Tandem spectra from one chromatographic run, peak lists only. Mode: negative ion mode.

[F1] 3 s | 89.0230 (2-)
strong (>30%): 89.0231
medium (5-30%): 59.0125 69.9233 78.3921 84.7635
weak (<5%): 51.9318 62.1525 62.2757 62.7257 65.6717 66.8799 69.2427 76.9914 78.3879 80.8483 82.0745 84.5771 102.1448 106.5423

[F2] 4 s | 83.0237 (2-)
strong (>30%): 83.0238
medium (5-30%): 64.3966 69.9224 78.3923
weak (<5%): 52.5110 62.2746 63.4145 63.5528 64.5389 84.7637 86.3345 88.4951 89.8146 96.7209

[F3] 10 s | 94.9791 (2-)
strong (>30%): 76.9687 94.9792

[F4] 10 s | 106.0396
strong (>30%): 106.0397
medium (5-30%): 64.0178 65.0131
weak (<5%): 70.9063

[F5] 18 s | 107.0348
strong (>30%): 65.0132 107.0350
medium (5-30%): 66.0083
weak (<5%): 64.0056

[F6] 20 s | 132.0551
strong (>30%): 67.0288 81.0443 91.0287 105.0446 132.0552
medium (5-30%): 64.0179 65.0132 69.8978 69.9250 86.0111 93.9301

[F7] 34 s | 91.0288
strong (>30%): 50.0022 91.0287
medium (5-30%): 69.9262 87.8894

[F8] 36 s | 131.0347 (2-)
strong (>30%): 89.0131 131.0349
medium (5-30%): 61.5160 62.2755 62.5898 62.7570 63.6926 65.0134 68.0987 69.9231 78.3909 84.7634 88.8875 89.8175 90.0089 92.2028 99.0681 100.6871 103.2304 120.3342 122.0683 134.0571 140.6717

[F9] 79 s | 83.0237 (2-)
strong (>30%): 83.0238
medium (5-30%): 84.7672
weak (<5%): 50.2901 51.3726 51.7705 52.4070 53.5908 60.2096 62.2757 63.4137 69.3520 78.3603 78.3880 78.3932 84.6159 91.0975

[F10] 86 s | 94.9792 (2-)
strong (>30%): 76.9687 94.9792

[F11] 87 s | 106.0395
strong (>30%): 106.0396
medium (5-30%): 64.0180 65.0132
weak (<5%): 69.9223 79.0289

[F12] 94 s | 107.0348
strong (>30%): 65.0132 107.0350
medium (5-30%): 66.0084

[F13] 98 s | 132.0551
strong (>30%): 65.0132 67.0288 91.0285 132.0548
medium (5-30%): 50.9906 61.9139 69.8960 105.0440

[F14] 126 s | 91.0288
strong (>30%): 50.0023 91.0287
medium (5-30%): 50.0045 82.9806

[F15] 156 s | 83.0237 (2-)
strong (>30%): 83.0238
medium (5-30%): 61.6480 62.2774 69.9219 78.3905 84.7653 88.4961
weak (<5%): 55.2849 57.2465 59.9548 64.5400 66.4312 76.9501 78.3608 86.5193 91.6373

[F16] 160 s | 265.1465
strong (>30%): 96.9587 265.1468
medium (5-30%): 79.9561

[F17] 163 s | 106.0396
strong (>30%): 106.0397
medium (5-30%): 64.0180 65.0132
weak (<5%): 63.9734 69.9260

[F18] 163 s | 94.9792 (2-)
strong (>30%): 76.9687 94.9792

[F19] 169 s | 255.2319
strong (>30%): 255.2319
weak (<5%): 213.3113

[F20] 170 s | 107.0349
strong (>30%): 65.0132 107.0350
medium (5-30%): 66.0084

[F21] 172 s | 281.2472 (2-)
strong (>30%): 96.9588 281.2477
medium (5-30%): 79.9562 213.3061

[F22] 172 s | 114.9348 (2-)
strong (>30%): 114.9349
medium (5-30%): 78.3945
weak (<5%): 53.8342 60.4691 60.9886 61.9155 62.2760 69.9240 73.4967 84.7661 86.0564 88.4305 88.4983 92.6884 95.4469 100.6951 103.1135

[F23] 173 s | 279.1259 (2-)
strong (>30%): 96.9588 279.1261
medium (5-30%): 79.9561 212.8198
weak (<5%): 84.7668

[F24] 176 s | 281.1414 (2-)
strong (>30%): 96.9587 281.1417
medium (5-30%): 79.9560
weak (<5%): 212.7834

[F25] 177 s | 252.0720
strong (>30%): 79.9560 252.0724
medium (5-30%): 188.1101

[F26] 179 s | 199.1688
strong (>30%): 199.1691
weak (<5%): 56.9858 66.0349 69.9237 101.9090 142.8568

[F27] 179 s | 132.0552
strong (>30%): 65.0131 67.0289 68.0310 69.9244 91.0289 132.0554

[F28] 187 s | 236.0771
strong (>30%): 63.9611
medium (5-30%): 116.0526 188.1102

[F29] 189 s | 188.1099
strong (>30%): 188.1102
medium (5-30%): 126.1273 160.1152 170.1174
weak (<5%): 60.9741 100.0753

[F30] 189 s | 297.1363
strong (>30%): 96.9587 297.1360
medium (5-30%): 79.9557 183.0102
weak (<5%): 58.9484 62.9993 95.9504

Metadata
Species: Mus musculus
MS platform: Thermo Q Exactive Orbitrap
Study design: Mouse pups with oxygen-induced retinopathy were given L-serine or vehicle by intraperitoneal injection from postnatal day 12 to 16. Retinas were collected at postnatal day 17 for metabolomics to test how serine supplementation changes retinal metabolism.
Preparation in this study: Retinas extracted in 80% methanol with isotope-labelled amino acid standards, bead homogenized, dried, reconstituted in water. Z-HILIC/pHILIC column, pH 9 gradient, Q Exactive Orbitrap with polarity switching.
Time: postnatal day 17
Strain: C57BL/6J
Material: retina
Treatment: vehicle (PBS)
Health: oxygen-induced retinopathy
Dataset: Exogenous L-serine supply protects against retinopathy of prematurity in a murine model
